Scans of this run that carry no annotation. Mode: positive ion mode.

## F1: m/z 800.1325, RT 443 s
789.624 = 96
788.620 = 100
752.530 = 11
751.524 = 13
628.540 = 6
627.533 = 10
184.073 = 44

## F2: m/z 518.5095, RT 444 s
483.390 = 6
459.262 = 6
333.303 = 16
319.285 = 26
151.095 = 100
133.090 = 7
89.063 = 16

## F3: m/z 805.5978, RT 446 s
800.672 = 6
800.557 = 7
789.628 = 11
788.621 = 26
784.596 = 11
747.613 = 26
746.614 = 12
746.500 = 11
746.477 = 17
664.585 = 24
622.492 = 24
445.326 = 6
415.273 = 32
414.311 = 7
414.269 = 45
413.268 = 32
362.287 = 9
184.073 = 100

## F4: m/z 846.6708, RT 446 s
846.668 = 26
788.618 = 100
184.073 = 10

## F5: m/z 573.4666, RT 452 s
573.468 = 100
556.502 = 4
556.468 = 10
538.491 = 35
412.361 = 2
314.285 = 2
314.277 = 2
313.269 = 5
300.267 = 7
299.258 = 4
59.062 = 24

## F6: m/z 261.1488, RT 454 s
201.062 = 92
141.042 = 12
141.003 = 31
140.003 = 23
99.980 = 13
98.974 = 100
88.109 = 36

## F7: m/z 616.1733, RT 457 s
616.174 = 100
614.556 = 1
581.374 = 1
557.164 = 12
498.142 = 1

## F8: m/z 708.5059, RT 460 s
708.509 = 100
667.241 = 3
663.452 = 61
607.395 = 26
567.568 = 3
551.329 = 19
495.269 = 14
439.207 = 3

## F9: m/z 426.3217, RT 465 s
426.319 = 100
417.315 = 18
411.315 = 1
409.331 = 1
409.266 = 2
404.323 = 3
396.782 = 1
307.201 = 1
285.188 = 2
264.267 = 12
222.021 = 3
184.076 = 2
162.948 = 12
136.929 = 2
104.107 = 1
100.113 = 1
95.089 = 1
86.094 = 1

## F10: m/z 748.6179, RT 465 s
748.614 = 100
607.564 = 41
184.073 = 17

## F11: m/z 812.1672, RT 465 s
812.158 = 84
810.655 = 87
810.602 = 8
809.652 = 72
793.674 = 12
788.667 = 52
788.616 = 22
787.672 = 65
777.608 = 12
777.589 = 8
776.594 = 21
752.585 = 21
751.570 = 16
750.581 = 14
628.594 = 13
627.597 = 9
185.077 = 10
184.072 = 100

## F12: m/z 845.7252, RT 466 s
845.713 = 26
787.669 = 100
787.595 = 11
758.579 = 5
184.072 = 17

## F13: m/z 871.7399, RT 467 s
871.738 = 18
813.686 = 100
184.073 = 15

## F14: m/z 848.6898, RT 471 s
790.634 = 100
789.570 = 7
184.072 = 51

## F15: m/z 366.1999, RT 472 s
283.176 = 15
282.176 = 7
279.176 = 4
279.094 = 100
223.109 = 13
201.045 = 12
181.062 = 6
88.114 = 64

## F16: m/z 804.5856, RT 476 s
761.578 = 4
761.551 = 17
746.612 = 9
745.486 = 23
745.457 = 5
681.585 = 5
663.573 = 11
641.599 = 5
621.485 = 16
414.270 = 97
413.267 = 100
385.275 = 6
186.077 = 6
185.075 = 11
184.072 = 30

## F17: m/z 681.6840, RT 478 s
681.689 = 14
664.459 = 100
608.399 = 23
607.407 = 5
552.334 = 14
496.265 = 12

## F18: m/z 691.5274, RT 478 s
691.533 = 100
674.596 = 1
674.581 = 2
674.552 = 10
656.559 = 1
635.430 = 2
413.267 = 5
392.316 = 3
370.358 = 10
369.353 = 8
342.301 = 2
341.315 = 1
339.280 = 1
301.156 = 1
301.075 = 5
147.126 = 1

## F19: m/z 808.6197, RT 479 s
749.622 = 12
749.513 = 21
667.604 = 100
625.627 = 5
625.517 = 15
603.540 = 4
184.072 = 13

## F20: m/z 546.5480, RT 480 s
546.545 = 100
529.374 = 3
487.279 = 2
385.266 = 2
347.318 = 4
347.306 = 4
333.303 = 5
320.929 = 2
151.096 = 47
133.085 = 2
89.061 = 7

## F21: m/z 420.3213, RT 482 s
420.320 = 100
411.314 = 24
403.133 = 2
385.128 = 2
325.042 = 13
319.201 = 5
313.001 = 3
297.015 = 2
294.992 = 3
294.973 = 2
268.983 = 2
264.271 = 14
236.138 = 2
224.946 = 2
222.017 = 6
162.945 = 9
149.024 = 5
88.111 = 2

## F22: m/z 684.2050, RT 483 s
684.201 = 100
429.088 = 30
400.984 = 2
355.069 = 12
341.016 = 19
295.103 = 1
281.050 = 3
266.999 = 3
221.083 = 6
207.031 = 3
147.065 = 1

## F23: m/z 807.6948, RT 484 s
807.689 = 100
764.565 = 1
748.615 = 19
666.586 = 2
624.625 = 7
624.504 = 1
185.075 = 1
184.073 = 5

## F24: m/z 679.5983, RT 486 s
679.600 = 100
662.466 = 1
661.651 = 2
644.643 = 3
623.381 = 1
603.610 = 1
581.541 = 5
581.511 = 1
567.323 = 1
370.356 = 3
369.356 = 3
88.114 = 1
59.062 = 22

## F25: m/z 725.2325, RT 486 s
725.233 = 100
665.457 = 5
643.527 = 18
643.504 = 3
441.278 = 4
413.266 = 30
357.203 = 16
335.130 = 39
335.116 = 20
88.116 = 2
59.065 = 3
59.061 = 6

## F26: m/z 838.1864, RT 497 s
838.186 = 26
779.613 = 29
778.611 = 100
655.621 = 13
654.619 = 66

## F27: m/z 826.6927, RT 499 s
815.700 = 100
778.610 = 26
654.615 = 9
184.073 = 35

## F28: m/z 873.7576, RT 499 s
873.753 = 21
815.702 = 100
786.602 = 5
184.073 = 14

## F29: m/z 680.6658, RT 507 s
680.667 = 100
670.626 = 1
663.453 = 23
662.639 = 1
607.392 = 6
604.603 = 2
551.332 = 4
495.269 = 4
59.062 = 12

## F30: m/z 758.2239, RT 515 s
758.223 = 100
503.108 = 13
429.089 = 8
415.037 = 5
355.069 = 5
341.019 = 7
326.963 = 1
295.105 = 1
281.051 = 15
266.999 = 1
221.084 = 3
207.032 = 1
184.073 = 2
147.065 = 2

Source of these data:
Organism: Rattus norvegicus
Run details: method: RP LC-QTOF; sex: Male; strain: high capacity runner (HCR); material: plasma; treatment: untrained control; time: 4 week of age
Title: Metabolomics Workbench ST000759 - GNPS - Age and exercise effect on metabolomics in rats
Tags: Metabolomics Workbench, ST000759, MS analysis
